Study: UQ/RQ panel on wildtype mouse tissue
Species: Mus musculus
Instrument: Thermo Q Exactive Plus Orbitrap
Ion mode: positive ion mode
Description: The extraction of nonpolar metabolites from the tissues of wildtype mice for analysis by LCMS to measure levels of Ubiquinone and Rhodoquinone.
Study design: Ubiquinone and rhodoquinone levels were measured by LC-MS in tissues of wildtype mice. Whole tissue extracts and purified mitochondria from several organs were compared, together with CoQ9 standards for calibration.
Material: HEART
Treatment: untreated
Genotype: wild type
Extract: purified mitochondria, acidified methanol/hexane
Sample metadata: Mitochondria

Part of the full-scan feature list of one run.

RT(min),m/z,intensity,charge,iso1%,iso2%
1.90,890.582,2.2e4,-,-,-
1.90,931.522,1.8e4,1,43,-
1.90,882.617,1.8e4,-,-,-
1.90,767.556,1.6e4,-,-,-
1.91,817.696,1.9e4,-,-,-
1.93,834.596,2.2e4,-,-,-
1.93,844.595,1.6e4,-,-,-
1.94,637.970,3.1e4,-,-,-
1.94,813.675,3.0e4,-,-,-
1.94,833.592,1.7e4,-,-,-
1.94,816.710,4.8e4,-,-,-
1.94,817.683,1.8e4,-,-,-
1.94,928.770,1.6e4,-,-,-
1.95,637.470,4.3e4,-,-,-
1.95,902.750,1.6e4,-,-,-
1.96,752.532,1.6e4,-,-,-
1.96,931.522,1.6e4,-,-,-
1.96,811.604,2.0e4,-,-,-
1.97,767.551,1.7e4,-,-,-
1.97,817.681,1.7e4,-,-,-
1.99,616.461,2.2e4,-,-,-
2.00,816.710,4.5e4,-,-,-
2.00,615.456,3.9e4,-,-,-
2.01,615.957,2.7e4,-,-,-
2.02,834.620,2.3e4,-,-,-
2.02,700.558,1.8e4,1,41,-
2.02,931.520,1.6e4,-,-,-
2.03,767.550,1.8e4,-,-,-
2.04,874.738,1.6e4,-,-,-
2.05,831.557,1.6e4,-,-,-
2.06,816.709,4.8e4,-,-,-
2.06,844.598,1.6e4,-,-,-
2.07,882.616,2.0e4,-,-,-
2.07,839.547,1.7e4,-,-,-
2.08,834.595,2.1e4,-,-,-
2.09,731.601,1.6e4,-,-,-
2.09,834.618,2.2e4,-,-,-
2.10,844.600,1.6e4,-,-,-
2.10,882.615,1.8e4,-,-,-
2.12,656.533,1.9e4,1,30,-
2.12,839.550,1.6e4,-,-,-
2.13,811.605,2.3e4,-,-,-
2.14,882.608,1.6e4,-,-,-
2.14,881.607,1.7e4,-,-,-
2.15,839.553,1.7e4,-,-,-
2.16,834.619,2.2e4,-,-,-
2.17,817.693,1.7e4,-,-,-
2.17,844.596,1.6e4,-,-,-
2.17,882.616,2.0e4,-,-,-
2.19,811.612,1.9e4,-,-,-
2.19,665.463,1.8e4,-,-,-
2.20,811.599,2.2e4,-,-,-
2.20,885.548,1.7e4,-,-,-
2.20,881.601,1.8e4,-,-,-
2.21,911.555,2.8e4,-,-,-
2.21,834.596,2.1e4,-,-,-
2.21,612.507,1.9e4,-,-,-
2.22,817.689,1.8e4,-,-,-
2.23,722.503,2.0e4,-,-,-
2.24,816.683,4.7e4,-,-,-
2.25,817.701,1.9e4,-,-,-
2.26,834.619,2.2e4,-,-,-
2.26,833.242,2.6e4,-,-,-
2.27,662.219,7.1e4,-,-,-
2.27,820.596,1.8e4,-,-,-
2.29,663.223,3.3e4,-,-,-
2.31,885.554,1.8e4,-,-,-
2.31,816.683,4.6e4,-,-,-
2.31,780.558,2.0e4,1,55,-
2.32,931.523,1.7e4,-,-,-
2.32,874.739,1.8e4,-,-,-
2.33,761.218,2.0e4,-,-,-
2.33,820.600,1.7e4,-,-,-
2.34,885.549,1.7e4,-,-,-
2.34,839.547,1.7e4,-,-,-
2.35,804.555,1.6e4,1,46,-
2.36,749.532,1.6e4,-,-,-
2.37,834.596,2.3e4,1,49,-
2.37,881.606,1.8e4,-,-,-
2.39,814.550,3.6e4,-,-,-
2.39,817.697,1.6e4,-,-,-
2.39,816.683,4.3e4,-,-,-
2.39,928.769,1.6e4,-,-,-
2.40,844.597,1.7e4,1,43,-
2.41,834.242,2.4e4,-,-,-
2.41,839.546,2.0e4,-,-,-
2.43,834.618,2.2e4,-,-,-
2.44,685.204,4.6e4,-,-,-
2.44,844.595,1.8e4,1,47,-
2.44,817.683,1.8e4,-,-,-
2.45,684.203,6.3e4,-,-,-
2.45,713.226,3.6e4,-,-,-
2.45,800.336,2.0e4,1,58,-
2.45,811.605,2.1e4,-,-,-
2.45,672.223,3.9e4,1,29,-
2.45,814.550,3.8e4,-,-,-
2.46,814.527,4.2e4,-,-,-
2.46,902.747,1.6e4,-,-,-
2.46,628.197,3.2e4,-,-,-
2.47,712.231,3.7e4,-,-,-
2.47,632.199,4.7e4,-,-,-
2.48,817.321,2.0e4,-,-,-
2.48,683.196,2.5e4,-,-,-
2.48,816.708,4.9e4,-,-,-
2.48,881.606,1.7e4,-,-,-
2.48,816.684,4.7e4,-,-,-
2.50,816.316,3.6e4,-,-,-
2.51,834.620,2.2e4,-,-,-
2.52,817.699,1.8e4,-,-,-
2.52,833.590,1.7e4,-,-,-
2.53,813.700,2.5e4,-,-,-
2.53,811.609,2.2e4,-,-,-
2.54,834.595,2.4e4,-,-,-
2.55,881.607,1.7e4,-,-,-
2.55,816.710,5.2e4,-,-,-
2.55,665.463,1.7e4,-,-,-
2.56,817.695,1.7e4,-,-,-
2.57,834.596,1.8e4,-,-,-
2.57,814.527,3.8e4,-,-,-
2.60,839.546,1.6e4,-,-,-
2.61,844.597,1.7e4,-,-,-
2.62,780.557,2.3e4,-,-,-
2.62,902.743,1.6e4,-,-,-
2.63,814.527,4.3e4,-,-,-
2.63,817.701,1.9e4,-,-,-
2.63,698.181,1.7e4,1,51,-
2.64,811.603,2.2e4,-,-,-
2.64,817.684,1.9e4,-,-,-
2.64,816.707,4.9e4,-,-,-
2.64,814.550,3.7e4,-,-,-
2.65,804.562,1.6e4,-,-,-
2.65,816.684,4.7e4,-,-,-
2.65,834.618,2.4e4,-,-,-
2.66,814.526,3.8e4,-,-,-
2.66,767.552,1.9e4,-,-,-
2.67,874.743,1.8e4,-,-,-
2.67,928.769,1.9e4,1,44,-
2.68,882.616,2.0e4,-,-,-
2.68,844.599,1.6e4,-,-,-
2.70,814.552,3.6e4,-,-,-
2.70,817.701,1.7e4,-,-,-
2.71,839.548,1.7e4,-,-,-
2.71,816.683,4.6e4,-,-,-
2.72,834.595,2.0e4,-,-,-
2.72,817.681,1.7e4,-,-,-
2.74,902.748,1.9e4,-,-,-
2.75,931.529,1.6e4,-,-,-
2.75,907.612,2.7e4,-,-,-
2.78,816.708,5.3e4,-,-,-
2.78,692.523,1.8e4,-,-,-
2.79,881.607,1.7e4,-,-,-
2.79,814.527,4.0e4,-,-,-
2.80,890.582,2.0e4,-,-,-
2.80,817.685,2.0e4,-,-,-
2.83,816.710,4.8e4,-,-,-
2.86,931.525,1.8e4,1,41,-
2.86,816.709,4.7e4,-,-,-
2.87,811.603,2.4e4,-,-,-
2.87,814.551,3.7e4,-,-,-
2.88,839.552,1.7e4,-,-,-
2.88,834.596,2.2e4,-,-,-
2.88,839.546,1.7e4,-,-,-
2.90,874.739,1.6e4,-,-,-
2.91,814.528,4.0e4,-,-,-
2.91,631.563,1.7e4,-,-,-
2.92,816.709,5.1e4,-,-,-
2.95,692.524,1.9e4,-,-,-
2.95,881.604,1.7e4,-,-,-
2.96,665.463,1.6e4,-,-,-
2.97,814.553,3.3e4,-,-,-
2.98,911.554,2.4e4,-,-,-
2.99,816.684,4.1e4,-,-,-
2.99,834.619,2.4e4,-,-,-
3.03,816.710,4.8e4,-,-,-
3.13,834.596,2.2e4,-,-,-
3.15,814.552,3.4e4,-,-,-
3.19,890.580,1.9e4,-,-,-
3.24,816.684,4.7e4,1,38,-
3.28,844.597,1.6e4,-,-,-
3.35,811.606,2.0e4,-,-,-
3.46,839.558,1.7e4,-,-,-
3.47,817.700,1.7e4,-,-,-
3.48,834.619,2.2e4,-,-,-
3.61,816.684,4.4e4,-,-,-
3.69,834.595,1.8e4,-,-,-
3.73,811.613,1.9e4,-,-,-
3.81,813.699,3.2e4,-,-,-
3.81,865.577,1.7e4,-,-,-
3.84,844.592,1.9e4,-,-,-
3.84,890.577,1.8e4,-,-,-
3.86,731.596,1.6e4,-,-,-
3.87,881.601,1.9e4,-,-,-
3.91,630.550,3.1e4,-,-,-
3.92,818.586,7.4e4,-,-,-
3.92,600.471,2.3e4,-,-,-
3.92,802.682,1.8e4,-,-,-
3.93,812.635,6.0e4,-,-,-
3.93,813.670,4.8e4,-,-,-
3.93,828.534,4.1e4,-,-,-
3.93,763.503,3.9e4,-,-,-
